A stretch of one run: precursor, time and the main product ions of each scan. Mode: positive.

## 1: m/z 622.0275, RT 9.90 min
[115.085, 7] | [159.118, 9] | [161.104, 11] | [170.959, 8] | [224.976, 10] | [227.156, 12] | [228.987, 12] | [261.926, 8] | [264.270, 12] | [280.887, 9] | [287.868, 9] | [289.947, 9] | [290.925, 8] | [292.308, 8] | [310.994, 9] | [329.974, 9] | [330.976, 8] | [352.208, 9] | [371.974, 12] | [382.991, 10] | [393.982, 7] | [394.257, 8] | [402.342, 9] | [440.093, 7] | [476.000, 10] | [479.221, 12] | [540.008, 20] | [559.953, 7] | [560.244, 9] | [561.055, 8] | [576.715, 7] | [594.860, 10] | [613.287, 7] | [619.357, 12] | [620.374, 24] | [622.032, 100]

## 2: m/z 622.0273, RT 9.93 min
[115.965, 7] | [122.994, 7] | [133.097, 5] | [138.055, 10] | [174.883, 7] | [204.960, 9] | [223.878, 7] | [288.936, 6] | [290.931, 8] | [291.966, 7] | [311.052, 6] | [312.030, 8] | [358.892, 8] | [368.793, 6] | [368.846, 6] | [374.043, 6] | [383.326, 5] | [387.319, 8] | [406.872, 6] | [413.662, 8] | [418.838, 8] | [455.983, 18] | [458.770, 8] | [500.856, 8] | [525.854, 7] | [527.544, 14] | [539.997, 20] | [540.054, 6] | [541.015, 7] | [544.779, 6] | [570.280, 11] | [575.060, 7] | [583.338, 11] | [619.363, 26] | [620.361, 19] | [622.024, 100]

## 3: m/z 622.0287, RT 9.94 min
[116.996, 4] | [121.100, 7] | [178.953, 5] | [216.920, 6] | [252.006, 7] | [287.074, 4] | [289.969, 6] | [298.291, 6] | [315.006, 6] | [328.999, 5] | [347.307, 5] | [349.970, 4] | [351.966, 6] | [372.369, 6] | [400.235, 5] | [415.964, 5] | [419.188, 4] | [426.690, 7] | [428.263, 5] | [452.882, 5] | [515.823, 4] | [522.855, 4] | [524.187, 4] | [534.874, 6] | [536.043, 5] | [540.007, 4] | [575.718, 5] | [589.221, 4] | [604.779, 4] | [619.235, 6] | [619.368, 10] | [619.895, 9] | [620.369, 6] | [620.408, 4] | [620.502, 6] | [622.029, 100]

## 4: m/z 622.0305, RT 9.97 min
[132.046, 5] | [158.967, 6] | [159.065, 7] | [195.034, 6] | [245.935, 6] | [254.925, 6] | [271.783, 5] | [274.947, 6] | [285.920, 6] | [289.942, 6] | [292.918, 8] | [299.950, 5] | [322.811, 4] | [331.217, 4] | [336.238, 5] | [338.915, 5] | [383.349, 5] | [386.172, 5] | [390.968, 7] | [413.973, 5] | [456.922, 9] | [504.956, 5] | [510.063, 6] | [512.854, 5] | [523.844, 5] | [540.008, 5] | [547.050, 6] | [549.799, 5] | [555.484, 6] | [557.248, 5] | [586.400, 7] | [598.765, 5] | [611.330, 10] | [614.689, 6] | [619.373, 18] | [622.032, 100]

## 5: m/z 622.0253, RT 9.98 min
[103.075, 5] | [115.076, 5] | [117.089, 6] | [155.002, 6] | [164.961, 5] | [184.996, 6] | [243.940, 6] | [245.937, 7] | [249.985, 5] | [261.135, 5] | [269.941, 6] | [272.849, 5] | [285.947, 5] | [289.942, 6] | [311.949, 5] | [346.929, 6] | [396.202, 8] | [413.901, 7] | [417.748, 5] | [460.266, 5] | [484.025, 5] | [484.849, 6] | [494.029, 6] | [501.889, 5] | [507.001, 6] | [528.937, 7] | [537.308, 6] | [572.096, 8] | [586.604, 7] | [599.237, 6] | [618.418, 7] | [619.362, 22] | [619.886, 11] | [620.374, 11] | [620.464, 7] | [622.029, 100]

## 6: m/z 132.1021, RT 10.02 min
[86.099, 75] | [97.012, 15] | [97.995, 14] | [106.015, 18] | [111.019, 21] | [115.963, 12] | [120.027, 24] | [120.966, 12] | [128.021, 13] | [132.100, 100]

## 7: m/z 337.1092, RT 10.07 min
[125.099, 54] | [151.096, 30] | [164.926, 26] | [202.899, 26] | [235.893, 40] | [242.935, 39] | [289.881, 34] | [296.911, 24] | [303.242, 40] | [310.827, 23] | [313.204, 54] | [313.664, 23] | [331.216, 100] | [335.212, 24]

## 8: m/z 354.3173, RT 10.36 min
[75.027, 9] | [77.002, 5] | [78.005, 12] | [127.095, 8] | [131.087, 10] | [133.973, 9] | [147.122, 12] | [178.941, 9] | [184.073, 10] | [222.082, 15] | [234.907, 12] | [238.884, 7] | [243.156, 12] | [247.232, 7] | [259.092, 8] | [264.267, 18] | [265.273, 8] | [295.218, 9] | [302.099, 10] | [313.297, 15] | [313.896, 8] | [315.174, 12] | [315.778, 15] | [320.004, 4] | [326.227, 10] | [331.214, 12] | [331.300, 100] | [332.184, 6] | [332.217, 4] | [334.143, 12] | [335.071, 9] | [343.280, 13] | [349.281, 6] | [354.313, 64]

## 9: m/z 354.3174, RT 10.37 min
[78.995, 10] | [79.023, 7] | [93.039, 10] | [95.018, 9] | [107.051, 11] | [117.075, 12] | [131.084, 10] | [132.064, 9] | [133.066, 10] | [156.079, 9] | [184.075, 33] | [195.210, 12] | [199.071, 11] | [295.269, 8] | [307.984, 6] | [311.227, 5] | [313.290, 9] | [329.299, 7] | [331.225, 7] | [331.296, 80] | [332.299, 14] | [338.882, 8] | [350.318, 15] | [354.315, 100]

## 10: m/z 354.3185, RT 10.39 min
[75.028, 9] | [80.951, 8] | [93.033, 8] | [99.063, 7] | [113.028, 8] | [117.074, 14] | [125.081, 8] | [129.072, 7] | [139.985, 7] | [143.148, 14] | [157.115, 9] | [169.102, 6] | [171.035, 8] | [184.075, 20] | [184.986, 6] | [211.096, 6] | [216.923, 7] | [249.922, 4] | [264.273, 15] | [279.034, 9] | [302.799, 5] | [306.822, 9] | [308.896, 4] | [310.279, 8] | [316.104, 7] | [322.758, 8] | [331.302, 65] | [332.311, 7] | [338.834, 15] | [344.285, 11] | [346.936, 5] | [349.312, 9] | [352.190, 7] | [352.219, 4] | [352.326, 5] | [354.320, 100]

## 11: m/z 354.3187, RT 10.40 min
[77.005, 11] | [81.067, 8] | [83.085, 17] | [85.051, 8] | [86.093, 10] | [93.036, 11] | [95.015, 21] | [117.076, 12] | [131.093, 10] | [137.132, 6] | [162.911, 7] | [168.058, 8] | [184.071, 14] | [203.900, 9] | [215.069, 7] | [216.932, 13] | [246.830, 7] | [247.201, 12] | [263.121, 7] | [264.777, 6] | [272.239, 7] | [286.843, 8] | [310.970, 9] | [313.302, 15] | [315.883, 8] | [329.964, 12] | [331.256, 6] | [331.301, 50] | [332.306, 9] | [337.197, 6] | [338.349, 12] | [343.792, 12] | [351.867, 8] | [352.073, 13] | [352.284, 7] | [354.321, 100]

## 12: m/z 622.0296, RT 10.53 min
[139.998, 8] | [167.998, 9] | [172.967, 10] | [190.962, 7] | [202.979, 9] | [229.918, 6] | [247.051, 9] | [247.932, 17] | [261.099, 7] | [290.946, 7] | [291.141, 7] | [294.952, 12] | [299.009, 7] | [311.960, 7] | [316.936, 6] | [330.933, 8] | [331.942, 7] | [350.238, 8] | [384.164, 11] | [448.699, 9] | [455.986, 15] | [456.789, 11] | [457.756, 8] | [460.269, 7] | [460.667, 7] | [474.242, 7] | [475.995, 8] | [515.294, 7] | [533.788, 7] | [540.009, 15] | [544.866, 8] | [561.156, 7] | [578.835, 9] | [619.359, 14] | [620.387, 9] | [622.031, 100]

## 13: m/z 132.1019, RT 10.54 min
[86.098, 100] | [97.011, 24] | [100.012, 9] | [109.022, 9] | [115.963, 5] | [118.964, 9] | [132.100, 58]

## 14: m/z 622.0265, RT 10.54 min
[112.030, 8] | [124.006, 7] | [151.147, 6] | [160.914, 5] | [184.982, 5] | [206.993, 6] | [218.872, 5] | [233.183, 5] | [273.150, 6] | [280.258, 6] | [289.950, 5] | [292.917, 6] | [293.129, 7] | [294.014, 6] | [298.943, 5] | [309.110, 6] | [312.191, 8] | [316.940, 7] | [331.211, 5] | [348.214, 5] | [393.957, 5] | [438.926, 5] | [457.972, 7] | [476.997, 7] | [486.819, 6] | [490.713, 6] | [520.003, 8] | [541.005, 15] | [547.588, 5] | [555.589, 7] | [557.974, 6] | [583.805, 6] | [607.214, 6] | [619.379, 16] | [620.373, 13] | [622.035, 100]

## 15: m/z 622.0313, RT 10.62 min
[122.093, 8] | [123.120, 10] | [184.073, 8] | [218.023, 8] | [243.931, 7] | [246.921, 7] | [247.927, 7] | [261.038, 10] | [266.988, 10] | [291.978, 7] | [295.025, 10] | [298.952, 6] | [309.984, 9] | [348.247, 8] | [359.301, 8] | [391.981, 8] | [393.960, 7] | [409.968, 10] | [413.971, 9] | [433.978, 6] | [477.983, 6] | [495.999, 6] | [536.885, 9] | [539.998, 8] | [558.010, 8] | [560.630, 8] | [561.726, 9] | [568.000, 13] | [592.459, 12] | [598.295, 8] | [618.702, 8] | [619.293, 8] | [619.367, 31] | [619.514, 8] | [620.487, 8] | [622.035, 100]

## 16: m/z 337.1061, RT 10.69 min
[100.075, 16] | [165.090, 14] | [168.985, 7] | [173.997, 17] | [293.139, 15] | [298.968, 6] | [310.168, 15] | [314.911, 7] | [319.242, 27] | [319.303, 17] | [335.098, 9] | [337.104, 100]

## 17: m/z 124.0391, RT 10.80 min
[78.035, 4] | [124.039, 100]

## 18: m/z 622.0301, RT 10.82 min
[133.085, 7] | [142.907, 7] | [164.106, 6] | [167.940, 11] | [184.890, 10] | [191.899, 6] | [204.947, 5] | [232.854, 6] | [246.991, 7] | [281.046, 5] | [289.941, 7] | [309.958, 4] | [316.028, 8] | [333.005, 5] | [359.743, 6] | [393.981, 6] | [403.233, 5] | [452.530, 10] | [457.991, 5] | [474.831, 7] | [475.281, 5] | [477.935, 6] | [524.749, 5] | [539.150, 5] | [540.017, 8] | [546.632, 5] | [558.007, 5] | [559.021, 5] | [578.718, 8] | [599.992, 7] | [602.283, 5] | [618.179, 5] | [619.368, 28] | [619.484, 5] | [620.382, 6] | [622.027, 100]

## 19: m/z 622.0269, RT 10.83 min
[106.036, 9] | [155.011, 7] | [185.122, 11] | [221.139, 7] | [245.940, 11] | [254.927, 10] | [267.939, 8] | [283.290, 8] | [288.942, 10] | [289.940, 6] | [312.022, 12] | [317.066, 11] | [331.957, 8] | [338.140, 6] | [346.957, 12] | [348.262, 7] | [349.967, 7] | [352.939, 6] | [373.032, 9] | [398.687, 13] | [413.982, 7] | [427.226, 9] | [450.245, 7] | [475.998, 7] | [485.298, 6] | [532.122, 9] | [551.195, 8] | [555.717, 9] | [573.355, 13] | [574.083, 9] | [574.407, 14] | [574.815, 8] | [579.977, 8] | [602.536, 7] | [619.367, 24] | [622.032, 100]

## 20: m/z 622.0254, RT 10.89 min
[87.046, 8] | [117.096, 5] | [124.004, 5] | [171.010, 9] | [175.129, 5] | [177.159, 7] | [186.967, 5] | [190.900, 6] | [212.918, 6] | [226.973, 6] | [232.913, 6] | [245.934, 6] | [251.063, 7] | [252.925, 5] | [264.265, 7] | [265.934, 7] | [269.941, 7] | [331.947, 5] | [348.247, 11] | [349.955, 8] | [351.961, 8] | [357.004, 10] | [413.991, 6] | [430.912, 6] | [540.002, 13] | [558.027, 9] | [563.753, 8] | [565.050, 6] | [573.346, 5] | [574.365, 7] | [602.475, 8] | [619.361, 12] | [619.428, 10] | [620.367, 12] | [620.524, 6] | [622.031, 100]

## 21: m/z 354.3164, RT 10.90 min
[95.015, 8] | [113.029, 8] | [123.110, 8] | [124.997, 9] | [147.083, 14] | [162.908, 6] | [182.083, 8] | [184.069, 9] | [184.893, 7] | [221.160, 7] | [243.214, 4] | [265.280, 6] | [284.852, 6] | [287.732, 10] | [299.003, 8] | [304.163, 9] | [305.864, 5] | [308.913, 8] | [312.073, 6] | [313.285, 5] | [313.820, 7] | [314.299, 5] | [330.722, 10] | [331.305, 100] | [332.044, 3] | [332.252, 8] | [332.315, 34] | [333.281, 4] | [333.330, 10] | [349.262, 9] | [349.314, 6] | [352.230, 8] | [354.321, 66]

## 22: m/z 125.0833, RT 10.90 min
[84.960, 100] | [107.061, 86]

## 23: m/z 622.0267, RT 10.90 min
[119.085, 7] | [145.987, 6] | [166.006, 10] | [175.157, 9] | [218.153, 10] | [227.992, 6] | [229.922, 6] | [235.179, 5] | [242.833, 6] | [244.975, 7] | [247.937, 7] | [255.961, 7] | [288.939, 7] | [291.947, 6] | [309.954, 6] | [311.950, 8] | [330.032, 5] | [365.938, 10] | [390.222, 5] | [477.218, 5] | [480.157, 5] | [507.044, 5] | [520.878, 7] | [524.682, 9] | [536.617, 6] | [539.995, 15] | [573.363, 12] | [574.564, 6] | [582.605, 7] | [593.665, 7] | [615.101, 6] | [619.299, 8] | [619.370, 14] | [620.375, 8] | [620.423, 6] | [622.030, 100]

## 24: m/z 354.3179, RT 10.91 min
[77.005, 11] | [92.973, 8] | [93.036, 8] | [95.016, 7] | [97.101, 9] | [111.112, 10] | [117.072, 15] | [129.071, 12] | [131.085, 8] | [133.094, 7] | [140.893, 9] | [170.200, 7] | [184.069, 13] | [184.946, 7] | [197.168, 6] | [229.030, 5] | [246.111, 5] | [257.034, 7] | [280.269, 6] | [293.803, 8] | [296.287, 10] | [301.894, 6] | [313.290, 20] | [331.301, 100] | [332.304, 16] | [332.840, 7] | [333.309, 7] | [335.249, 4] | [335.292, 6] | [343.184, 8] | [352.372, 9] | [354.319, 70]

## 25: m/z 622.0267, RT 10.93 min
[125.994, 7] | [148.040, 7] | [158.124, 9] | [183.050, 7] | [191.903, 8] | [192.966, 7] | [247.925, 9] | [251.145, 9] | [301.113, 7] | [308.828, 6] | [311.937, 7] | [330.789, 8] | [331.952, 8] | [346.238, 6] | [348.260, 9] | [349.244, 14] | [352.961, 7] | [391.970, 6] | [393.967, 9] | [427.320, 6] | [437.186, 8] | [466.217, 7] | [492.826, 6] | [537.269, 7] | [540.017, 6] | [541.005, 7] | [545.608, 9] | [562.047, 8] | [600.920, 7] | [618.810, 6] | [619.351, 20] | [619.414, 7] | [619.589, 13] | [620.337, 8] | [620.403, 8] | [622.024, 100]

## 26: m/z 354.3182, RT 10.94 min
[77.006, 5] | [97.021, 7] | [107.053, 12] | [113.076, 7] | [116.055, 5] | [121.066, 7] | [131.090, 7] | [133.978, 5] | [145.099, 5] | [149.095, 6] | [150.066, 5] | [184.051, 5] | [184.079, 19] | [185.075, 4] | [195.845, 4] | [216.902, 5] | [237.999, 4] | [258.959, 6] | [264.268, 9] | [266.262, 5] | [266.989, 5] | [282.946, 6] | [292.816, 7] | [295.217, 8] | [295.294, 7] | [312.329, 5] | [313.302, 12] | [327.898, 7] | [330.932, 6] | [331.299, 45] | [331.725, 5] | [332.309, 12] | [334.111, 10] | [347.011, 6] | [349.309, 9] | [354.316, 100]

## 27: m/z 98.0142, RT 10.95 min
[88.002, 100]

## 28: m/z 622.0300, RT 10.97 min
[81.068, 5] | [109.024, 5] | [118.078, 5] | [132.988, 6] | [187.021, 5] | [239.088, 8] | [245.929, 5] | [246.916, 6] | [247.930, 5] | [268.914, 7] | [286.929, 5] | [288.924, 5] | [290.930, 5] | [290.985, 5] | [296.941, 5] | [333.050, 6] | [337.276, 6] | [393.983, 13] | [414.958, 6] | [444.715, 7] | [480.229, 5] | [540.004, 7] | [541.080, 6] | [543.094, 6] | [562.389, 6] | [573.371, 6] | [586.324, 5] | [600.481, 5] | [605.000, 9] | [618.432, 6] | [619.377, 19] | [619.421, 6] | [619.449, 7] | [619.680, 6] | [620.420, 6] | [622.028, 100]

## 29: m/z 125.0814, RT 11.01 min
[102.949, 31] | [107.058, 34] | [115.965, 75] | [116.970, 56] | [125.083, 100]

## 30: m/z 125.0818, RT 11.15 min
[83.087, 44] | [115.966, 36] | [125.084, 100]

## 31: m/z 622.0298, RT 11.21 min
[87.041, 19] | [97.061, 8] | [115.079, 6] | [116.080, 10] | [117.960, 7] | [141.059, 7] | [145.087, 7] | [148.061, 6] | [175.139, 16] | [184.061, 5] | [184.891, 14] | [206.094, 9] | [207.017, 7] | [208.075, 6] | [245.946, 5] | [267.944, 6] | [269.932, 8] | [270.922, 5] | [270.974, 6] | [287.939, 6] | [299.054, 7] | [311.925, 5] | [322.143, 6] | [329.962, 5] | [351.953, 8] | [413.968, 5] | [416.944, 6] | [475.993, 5] | [495.134, 6] | [540.008, 12] | [555.928, 7] | [576.400, 6] | [588.952, 6] | [619.370, 14] | [620.333, 5] | [622.029, 100]

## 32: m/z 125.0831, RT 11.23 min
[116.971, 19] | [125.086, 100]

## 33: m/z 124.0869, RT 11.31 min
[115.965, 8] | [124.087, 100]

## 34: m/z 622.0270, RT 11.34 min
[87.042, 7] | [184.893, 5] | [190.850, 5] | [192.025, 4] | [197.043, 6] | [233.113, 5] | [240.934, 9] | [243.944, 5] | [245.929, 6] | [255.073, 4] | [287.947, 5] | [290.922, 7] | [291.209, 6] | [297.243, 6] | [299.139, 6] | [312.012, 4] | [312.133, 4] | [378.983, 5] | [395.270, 5] | [406.168, 6] | [411.998, 6] | [413.977, 6] | [417.037, 4] | [424.164, 6] | [443.703, 4] | [451.141, 5] | [455.993, 5] | [456.685, 4] | [457.279, 5] | [477.998, 5] | [501.844, 5] | [563.848, 5] | [619.375, 18] | [619.458, 5] | [620.361, 15] | [622.024, 100]

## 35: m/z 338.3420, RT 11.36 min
[85.100, 6] | [97.068, 4] | [109.094, 5] | [111.074, 13] | [111.112, 8] | [144.113, 10] | [149.131, 5] | [163.143, 6] | [167.150, 10] | [181.191, 5] | [185.190, 6] | [195.150, 6] | [253.115, 8] | [258.913, 5] | [270.095, 9] | [276.161, 6] | [303.311, 6] | [304.301, 5] | [310.882, 3] | [318.111, 5] | [321.315, 10] | [322.260, 7] | [322.321, 3] | [323.316, 5] | [338.337, 100]

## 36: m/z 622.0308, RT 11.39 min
[87.043, 6] | [115.074, 6] | [146.081, 7] | [182.971, 10] | [187.056, 5] | [190.159, 8] | [190.899, 6] | [204.089, 5] | [205.105, 8] | [210.922, 11] | [228.986, 9] | [242.849, 5] | [247.932, 14] | [248.018, 6] | [249.128, 7] | [267.939, 13] | [300.265, 8] | [311.893, 5] | [317.067, 5] | [347.984, 5] | [349.967, 5] | [393.964, 10] | [394.303, 8] | [414.959, 6] | [437.298, 5] | [466.356, 5] | [475.968, 6] | [515.324, 6] | [551.916, 6] | [586.632, 10] | [613.772, 6] | [618.846, 6] | [619.356, 12] | [619.451, 5] | [620.400, 9] | [622.030, 100]

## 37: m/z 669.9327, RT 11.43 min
[87.046, 10] | [153.017, 3] | [229.142, 5] | [258.168, 8] | [271.949, 3] | [283.268, 3] | [288.185, 3] | [374.242, 4] | [389.277, 3] | [395.258, 3] | [397.218, 3] | [444.834, 3] | [464.814, 4] | [504.992, 3] | [534.324, 4] | [567.857, 4] | [591.373, 3] | [617.400, 3] | [646.430, 7] | [646.914, 4] | [650.417, 4] | [662.655, 4] | [666.703, 6] | [666.863, 4] | [666.951, 40] | [667.459, 25] | [667.956, 8] | [668.340, 3] | [669.930, 100]

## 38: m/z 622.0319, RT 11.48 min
[81.031, 7] | [90.981, 8] | [96.910, 7] | [115.077, 8] | [137.098, 7] | [157.132, 12] | [177.125, 10] | [189.109, 8] | [193.135, 10] | [210.069, 6] | [235.143, 7] | [246.923, 8] | [259.109, 9] | [260.818, 9] | [267.122, 10] | [268.927, 6] | [274.215, 6] | [284.819, 10] | [302.840, 7] | [317.069, 7] | [348.241, 8] | [349.952, 6] | [369.158, 6] | [419.273, 8] | [429.275, 8] | [478.254, 7] | [478.998, 9] | [573.354, 8] | [574.358, 6] | [595.795, 12] | [617.040, 6] | [618.520, 7] | [619.365, 33] | [619.412, 8] | [620.439, 7] | [622.027, 100]

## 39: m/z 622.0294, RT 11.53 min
[87.045, 13] | [177.119, 10] | [184.889, 5] | [218.865, 5] | [220.059, 8] | [224.045, 7] | [235.160, 8] | [247.113, 5] | [267.940, 6] | [273.199, 11] | [274.941, 5] | [284.811, 9] | [311.949, 9] | [317.059, 6] | [322.222, 6] | [331.950, 8] | [332.932, 10] | [340.859, 5] | [341.184, 5] | [351.969, 11] | [415.970, 6] | [431.281, 7] | [455.986, 7] | [533.768, 5] | [537.655, 6] | [558.032, 8] | [586.748, 12] | [588.888, 6] | [591.505, 7] | [601.369, 5] | [606.917, 5] | [618.623, 6] | [619.300, 9] | [619.372, 32] | [620.371, 7] | [622.028, 100]

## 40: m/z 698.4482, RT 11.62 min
[75.048, 2] | [87.044, 9] | [108.086, 3] | [164.927, 2] | [184.078, 2] | [199.002, 2] | [201.951, 2] | [203.128, 3] | [204.086, 2] | [219.114, 1] | [229.143, 6] | [238.824, 2] | [258.161, 2] | [259.161, 2] | [262.258, 1] | [269.860, 1] | [287.186, 1] | [291.119, 2] | [313.284, 2] | [316.695, 3] | [418.939, 2] | [422.004, 1] | [466.525, 2] | [559.621, 2] | [617.930, 2] | [674.410, 2] | [675.452, 3] | [675.953, 4] | [676.486, 2] | [695.432, 2] | [695.915, 2] | [695.974, 26] | [696.421, 3] | [696.481, 20] | [696.590, 2] | [698.454, 100]

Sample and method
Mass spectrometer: maXis
Run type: blank
Data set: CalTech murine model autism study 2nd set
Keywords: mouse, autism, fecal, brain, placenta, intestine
